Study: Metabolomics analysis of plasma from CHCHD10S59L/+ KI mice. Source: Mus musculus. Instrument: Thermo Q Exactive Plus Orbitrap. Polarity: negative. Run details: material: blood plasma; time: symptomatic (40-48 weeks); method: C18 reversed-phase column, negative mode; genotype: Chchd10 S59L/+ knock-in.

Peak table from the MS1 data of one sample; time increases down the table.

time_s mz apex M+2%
107 217.865 2.7e5 -
108 290.089 9.7e5 -
108 215.868 4.5e5 -
108 161.849 3.0e5 -
108 99.924 4.7e5 -
108 356.112 2.0e5 -
108 209.833 4.4e5 -
109 90.932 2.0e5 -
109 225.897 7.8e5 -
109 157.862 5.4e5 -
109 99.924 4.8e5 -
109 159.859 3.5e5 -
109 227.894 2.8e5 -
110 163.846 2.9e5 -
110 352.854 5.2e5 -
110 252.088 2.4e5 -
110 118.926 3.4e5 -
110 216.099 2.0e5 -
111 378.097 2.0e5 -
111 99.924 5.0e5 -
111 147.029 3.6e5 -
112 180.066 3.6e5 -
112 387.985 9.7e5 -
112 367.928 6.2e5 -
112 114.933 6.1e5 -
112 333.095 4.9e5 -
112 369.924 4.3e5 -
112 200.056 3.6e5 -
112 311.050 1.9e5 -
112 111.019 3.8e5 -
112 403.904 8.7e5 93
112 99.924 4.7e5 -
112 110.024 3.0e5 -
112 377.956 2.7e5 -
112 343.123 2.4e5 -
113 281.036 8.8e5 -
113 341.030 5.1e5 -
113 407.898 2.4e5 -
113 393.941 2.2e5 -
114 347.110 7.4e5 -
114 99.924 4.6e5 -
114 400.022 3.3e5 -
115 224.023 3.8e5 -
115 245.967 2.8e5 -
115 245.983 4.8e5 -
115 239.931 4.4e5 -
115 364.890 2.3e5 -
115 171.027 6.2e5 -
115 231.899 4.9e5 -
115 232.998 4.5e5 -
115 229.069 3.8e5 -
115 185.962 3.1e5 -
115 245.947 2.1e5 -
115 285.062 1.7e5 -
116 59.012 4.9e5 -
116 202.965 2.7e5 -
116 162.893 2.3e5 -
116 222.989 2.2e5 -
116 210.972 1.9e5 -
116 114.933 6.9e5 -
116 263.882 3.2e5 -
116 273.888 2.9e5 -
116 61.987 2.6e5 -
116 99.925 5.0e5 -
116 225.909 3.5e5 -
116 297.945 2.4e5 -
116 203.972 1.8e5 -
117 265.879 2.8e5 -
117 204.965 1.9e5 -
117 426.023 3.8e5 -
120 235.072 2.0e5 -
120 114.933 6.4e5 -
120 118.926 3.8e5 -
120 197.902 3.2e5 -
122 118.926 3.6e5 -
122 98.963 2.9e5 -
124 130.050 7.7e5 -
124 237.934 5.9e5 -
124 259.999 4.2e5 -
124 171.027 2.7e5 -
124 245.983 2.3e5 -
124 364.890 1.9e5 -
124 73.028 1.0e6 -
124 253.919 7.9e5 -
124 118.926 3.5e5 -
125 232.998 2.1e5 -
125 239.931 2.0e5 -
126 221.066 2.0e5 -
127 253.093 2.6e5 -
127 118.926 3.6e5 -
128 99.924 4.9e5 -
130 103.919 9.8e5 -
130 239.903 4.7e5 -
130 219.077 2.0e5 -
131 99.924 4.7e5 -
132 118.926 3.7e5 -
132 99.924 4.3e5 -
134 99.924 4.4e5 -
134 118.926 3.7e5 -
134 251.864 1.9e5 -
135 98.963 3.7e5 -
135 236.930 1.8e5 -
135 99.925 5.0e5 -
136 164.947 2.2e5 -
137 122.893 5.7e5 -
138 229.902 4.7e5 -
138 253.919 6.0e5 -
139 118.926 3.3e5 -
139 157.862 4.6e5 -
139 222.989 2.5e5 -
139 232.998 2.0e5 -
139 171.027 2.0e5 -
139 247.963 6.0e5 -
139 183.876 3.4e5 -
139 259.999 2.5e5 -
140 227.905 7.2e5 -
142 118.926 3.5e5 -
142 61.987 2.7e5 -
144 99.925 5.1e5 -
144 119.034 4.4e5 -
144 98.963 4.9e5 -
146 358.811 2.2e5 -
146 99.924 4.9e5 -
146 247.839 3.9e5 -
146 118.926 3.2e5 -
147 213.888 5.9e5 -
147 164.947 2.5e5 -
148 118.926 2.9e5 -
148 97.958 4.3e5 -
148 239.887 1.8e5 -
149 196.885 3.2e5 -
150 145.050 4.4e5 -
151 99.924 5.3e5 -
151 118.926 3.6e5 -
151 169.882 1.7e5 -
151 216.909 1.7e5 -
151 443.020 2.7e5 -
151 328.117 2.1e5 33
151 118.926 3.3e5 -
152 202.108 1.1e6 -
152 390.108 7.6e5 5
152 204.892 2.7e5 -
152 391.058 2.5e5 -
153 260.024 3.4e5 -
153 118.926 3.1e5 -
153 312.096 2.4e5 -
154 114.933 5.9e5 -
154 159.029 2.8e5 -
155 227.067 7.3e5 -
155 273.073 4.0e5 -
155 180.912 2.2e5 -
155 291.866 2.1e5 -
155 219.845 1.8e5 -
156 164.947 2.4e5 -
159 118.926 3.2e5 -
160 118.926 2.9e5 -
164 226.918 2.0e5 -
164 118.926 3.0e5 -
164 99.924 4.6e5 -
164 61.987 2.7e5 -
166 115.039 1.9e5 -
166 118.926 2.8e5 -
166 164.947 2.1e5 -
167 103.039 7.2e5 -
167 99.924 4.5e5 -
168 119.034 4.1e5 -
168 118.926 2.8e5 -
169 61.987 2.4e5 -
170 98.963 3.0e5 -
170 147.065 2.1e5 -
171 118.926 3.0e5 -
171 99.924 4.8e5 -
171 103.039 6.1e5 -
171 173.008 6.6e5 -
171 129.018 3.6e5 -
172 61.987 2.6e5 -
172 103.039 6.6e5 -
173 98.963 3.1e5 -
173 118.926 3.1e5 -
175 61.987 2.5e5 -
175 188.002 2.4e5 -
176 275.958 3.0e5 -
177 99.924 4.5e5 -
178 267.074 5.4e5 -
179 99.924 4.5e5 -
179 118.926 3.1e5 -
179 113.023 2.7e5 -
181 118.926 3.1e5 -
182 103.039 5.0e5 -
182 118.926 2.6e5 -
183 118.926 2.8e5 -
183 160.061 2.6e5 -
185 118.926 2.8e5 -
189 103.039 4.5e5 -
189 233.931 3.0e5 -
189 118.926 2.6e5 -
190 90.932 2.3e5 -
191 118.926 2.7e5 -
194 119.034 4.5e5 -
194 236.930 1.9e5 -
